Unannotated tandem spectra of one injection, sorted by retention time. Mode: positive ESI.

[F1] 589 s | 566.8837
mass 90.976 | i 135
mass 158.962 | i 223
mass 226.947 | i 1000
mass 282.271 | i 219
mass 294.944 | i 165
mass 300.289 | i 332
mass 352.797 | i 161
mass 362.921 | i 571
mass 430.908 | i 377
mass 565.032 | i 123

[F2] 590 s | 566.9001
mass 158.964 | i 593
mass 187.969 | i 97
mass 226.950 | i 1000
mass 294.933 | i 158
mass 300.278 | i 178
mass 349.815 | i 129
mass 362.925 | i 332
mass 430.922 | i 255
mass 498.961 | i 126
mass 565.230 | i 100

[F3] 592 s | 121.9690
mass 77.039 | i 63
mass 105.071 | i 58
mass 116.983 | i 63
mass 121.966 | i 1000

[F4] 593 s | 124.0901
mass 82.067 | i 8
mass 82.939 | i 14
mass 83.062 | i 13
mass 124.087 | i 1000

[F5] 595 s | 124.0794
mass 83.062 | i 1000
mass 107.065 | i 329
mass 115.961 | i 540
mass 121.970 | i 329

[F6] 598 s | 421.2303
mass 90.977 | i 228
mass 119.086 | i 92
mass 148.980 | i 84
mass 158.968 | i 195
mass 216.889 | i 95
mass 216.919 | i 198
mass 221.049 | i 119
mass 226.949 | i 206
mass 351.962 | i 95
mass 421.228 | i 1000

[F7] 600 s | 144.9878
mass 121.966 | i 1000
mass 123.965 | i 57
mass 131.962 | i 140

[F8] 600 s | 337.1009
mass 158.966 | i 40
mass 193.054 | i 60
mass 234.079 | i 64
mass 238.123 | i 46
mass 247.130 | i 42
mass 249.182 | i 46
mass 269.123 | i 52
mass 335.180 | i 76
mass 335.213 | i 94
mass 337.102 | i 1000

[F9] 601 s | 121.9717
mass 80.940 | i 1000

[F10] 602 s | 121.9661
mass 82.064 | i 60
mass 98.954 | i 117
mass 121.967 | i 1000

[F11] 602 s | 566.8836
mass 90.978 | i 321
mass 158.964 | i 595
mass 226.950 | i 1000
mass 227.960 | i 244
mass 282.278 | i 147
mass 294.931 | i 194
mass 300.286 | i 181
mass 362.925 | i 552
mass 430.914 | i 572
mass 501.033 | i 154

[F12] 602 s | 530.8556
mass 83.087 | i 59
mass 90.980 | i 275
mass 102.135 | i 59
mass 142.936 | i 53
mass 158.963 | i 408
mass 226.950 | i 1000
mass 235.141 | i 75
mass 337.934 | i 55
mass 362.928 | i 152
mass 465.204 | i 59

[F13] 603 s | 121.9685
mass 121.075 | i 41
mass 121.966 | i 1000
mass 122.072 | i 45

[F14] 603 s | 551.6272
mass 80.944 | i 53
mass 247.086 | i 68
mass 295.937 | i 51
mass 298.347 | i 221
mass 350.855 | i 53
mass 375.969 | i 51
mass 415.007 | i 69
mass 423.962 | i 58
mass 510.979 | i 62
mass 551.631 | i 1000

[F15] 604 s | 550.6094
mass 158.963 | i 656
mass 214.979 | i 290
mass 216.920 | i 430
mass 226.952 | i 269
mass 296.323 | i 387
mass 298.348 | i 1000
mass 405.102 | i 344
mass 467.237 | i 301
mass 486.967 | i 323
mass 547.546 | i 527

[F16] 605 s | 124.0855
mass 82.065 | i 5
mass 83.064 | i 17
mass 84.057 | i 7
mass 107.023 | i 8
mass 124.087 | i 1000

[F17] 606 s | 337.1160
mass 125.002 | i 299
mass 132.965 | i 325
mass 132.988 | i 1000
mass 172.973 | i 260
mass 200.954 | i 468
mass 201.169 | i 325
mass 203.067 | i 286
mass 266.922 | i 338
mass 268.958 | i 364
mass 296.968 | i 519

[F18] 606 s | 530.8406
mass 90.977 | i 215
mass 158.963 | i 441
mass 191.026 | i 42
mass 203.111 | i 53
mass 226.949 | i 1000
mass 227.960 | i 104
mass 228.955 | i 67
mass 299.011 | i 50
mass 362.919 | i 51
mass 364.284 | i 48

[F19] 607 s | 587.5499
mass 90.973 | i 105
mass 158.963 | i 135
mass 216.879 | i 96
mass 216.922 | i 90
mass 226.950 | i 120
mass 348.997 | i 120
mass 352.913 | i 90
mass 478.883 | i 75
mass 583.874 | i 81
mass 587.549 | i 1000

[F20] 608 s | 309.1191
mass 82.918 | i 700
mass 111.118 | i 500
mass 158.958 | i 1000
mass 184.890 | i 650
mass 205.083 | i 625
mass 240.959 | i 750
mass 263.964 | i 675
mass 268.998 | i 550
mass 307.160 | i 550
mass 307.187 | i 500

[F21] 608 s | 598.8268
mass 90.978 | i 113
mass 158.965 | i 457
mass 226.916 | i 82
mass 226.948 | i 1000
mass 294.933 | i 61
mass 362.920 | i 244
mass 430.906 | i 122
mass 532.261 | i 63
mass 596.368 | i 82
mass 596.594 | i 81

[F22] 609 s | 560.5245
mass 90.979 | i 880
mass 158.962 | i 534
mass 206.140 | i 233
mass 226.949 | i 744
mass 331.301 | i 421
mass 422.897 | i 278
mass 422.950 | i 248
mass 557.497 | i 368
mass 558.534 | i 301
mass 560.525 | i 1000

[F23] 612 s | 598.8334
mass 90.978 | i 293
mass 158.963 | i 216
mass 226.910 | i 63
mass 226.949 | i 1000
mass 294.937 | i 230
mass 362.928 | i 335
mass 386.917 | i 61
mass 430.910 | i 131
mass 595.372 | i 66
mass 596.916 | i 73

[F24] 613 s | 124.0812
mass 82.069 | i 641
mass 83.063 | i 1000
mass 122.082 | i 472

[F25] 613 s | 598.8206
mass 90.979 | i 410
mass 158.962 | i 448
mass 226.950 | i 1000
mass 227.953 | i 166
mass 294.938 | i 435
mass 298.980 | i 101
mass 362.926 | i 554
mass 430.907 | i 158
mass 431.943 | i 92
mass 596.611 | i 147

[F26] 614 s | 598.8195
mass 90.979 | i 228
mass 158.966 | i 425
mass 200.953 | i 81
mass 226.952 | i 1000
mass 362.929 | i 251
mass 430.910 | i 172
mass 532.371 | i 74
mass 596.396 | i 96
mass 596.599 | i 189
mass 596.653 | i 77

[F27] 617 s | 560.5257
mass 158.964 | i 384
mass 200.949 | i 122
mass 217.943 | i 95
mass 226.953 | i 473
mass 285.061 | i 125
mass 453.784 | i 134
mass 491.025 | i 101
mass 557.240 | i 107
mass 558.549 | i 89
mass 560.526 | i 1000

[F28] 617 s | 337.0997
mass 90.977 | i 96
mass 158.966 | i 56
mass 222.984 | i 40
mass 251.007 | i 46
mass 269.002 | i 40
mass 269.086 | i 48
mass 270.973 | i 52
mass 335.171 | i 44
mass 335.217 | i 58
mass 337.104 | i 1000

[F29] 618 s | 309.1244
mass 90.978 | i 132
mass 143.083 | i 63
mass 172.979 | i 137
mass 181.102 | i 51
mass 240.901 | i 58
mass 242.986 | i 63
mass 262.142 | i 51
mass 292.121 | i 71
mass 307.153 | i 94
mass 309.129 | i 1000

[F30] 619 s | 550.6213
mass 90.979 | i 51
mass 186.076 | i 24
mass 212.993 | i 27
mass 226.953 | i 44
mass 296.343 | i 23
mass 298.344 | i 127
mass 367.001 | i 20
mass 483.255 | i 26
mass 548.541 | i 22
mass 550.628 | i 1000

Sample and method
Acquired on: impact
Sample: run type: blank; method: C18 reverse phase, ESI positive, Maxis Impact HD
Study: Malawi Legume Study
Repository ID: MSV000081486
